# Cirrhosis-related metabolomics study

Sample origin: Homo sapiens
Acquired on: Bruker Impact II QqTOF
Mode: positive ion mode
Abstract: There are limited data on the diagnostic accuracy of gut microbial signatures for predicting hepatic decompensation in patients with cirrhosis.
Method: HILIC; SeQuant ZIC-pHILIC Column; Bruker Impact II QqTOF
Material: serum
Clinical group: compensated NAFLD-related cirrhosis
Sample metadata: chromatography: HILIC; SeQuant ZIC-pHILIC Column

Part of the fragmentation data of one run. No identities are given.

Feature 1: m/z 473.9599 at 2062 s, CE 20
473.956: 1.000

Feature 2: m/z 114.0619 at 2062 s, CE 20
70.065: 0.686,
114.065: 1.000

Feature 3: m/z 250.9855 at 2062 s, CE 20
196.963: 0.684,
223.974: 0.938,
241.985: 1.000,
250.987: 0.546

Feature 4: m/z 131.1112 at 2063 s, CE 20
86.096: 1.000

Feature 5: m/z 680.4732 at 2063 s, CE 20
607.390: 0.171,
608.396: 0.084,
663.452: 1.000,
664.459: 0.415,
665.457: 0.130

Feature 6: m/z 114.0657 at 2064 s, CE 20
70.065: 0.847,
114.066: 1.000

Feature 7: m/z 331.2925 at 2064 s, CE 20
91.054: 1.000

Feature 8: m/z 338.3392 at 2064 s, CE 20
338.341: 1.000

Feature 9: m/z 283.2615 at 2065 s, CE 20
73.029: 1.000

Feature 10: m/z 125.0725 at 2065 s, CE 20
125.070: 1.000

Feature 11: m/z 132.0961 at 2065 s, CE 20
86.096: 1.000,
89.071: 0.205

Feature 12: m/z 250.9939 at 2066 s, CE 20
196.963: 0.512,
223.975: 1.000,
241.986: 0.743

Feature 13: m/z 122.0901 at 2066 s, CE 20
122.095: 1.000

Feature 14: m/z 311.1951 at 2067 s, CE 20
91.053: 1.000,
149.020: 0.250,
311.199: 0.379

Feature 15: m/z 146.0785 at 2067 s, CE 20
121.966: 1.000

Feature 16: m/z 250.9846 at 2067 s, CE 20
196.964: 0.438,
223.976: 1.000,
241.986: 0.854,
250.987: 0.493

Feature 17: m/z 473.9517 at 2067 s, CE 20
464.955: 1.000,
473.951: 0.907

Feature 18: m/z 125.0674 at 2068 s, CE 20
125.068: 1.000

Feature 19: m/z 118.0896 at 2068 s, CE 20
72.081: 1.000

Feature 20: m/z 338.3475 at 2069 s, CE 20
90.055: 1.000

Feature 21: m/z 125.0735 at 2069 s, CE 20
125.069: 1.000

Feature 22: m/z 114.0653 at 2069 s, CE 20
70.065: 0.919,
114.065: 1.000

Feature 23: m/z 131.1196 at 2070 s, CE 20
86.096: 1.000,
89.070: 0.323

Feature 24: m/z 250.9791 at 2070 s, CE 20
196.964: 0.744,
223.975: 0.978,
241.984: 1.000

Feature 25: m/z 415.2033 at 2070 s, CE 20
119.085: 1.000

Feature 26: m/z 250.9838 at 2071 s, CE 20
196.963: 0.352,
223.975: 1.000,
241.985: 0.842,
250.987: 0.422

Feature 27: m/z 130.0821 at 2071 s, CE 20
86.096: 1.000

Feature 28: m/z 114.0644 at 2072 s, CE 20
70.065: 0.940,
114.066: 1.000

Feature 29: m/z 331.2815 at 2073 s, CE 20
91.054: 1.000,
149.021: 0.406

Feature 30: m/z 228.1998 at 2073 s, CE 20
67.054: 0.524,
81.070: 0.574,
95.084: 1.000,
109.102: 0.608
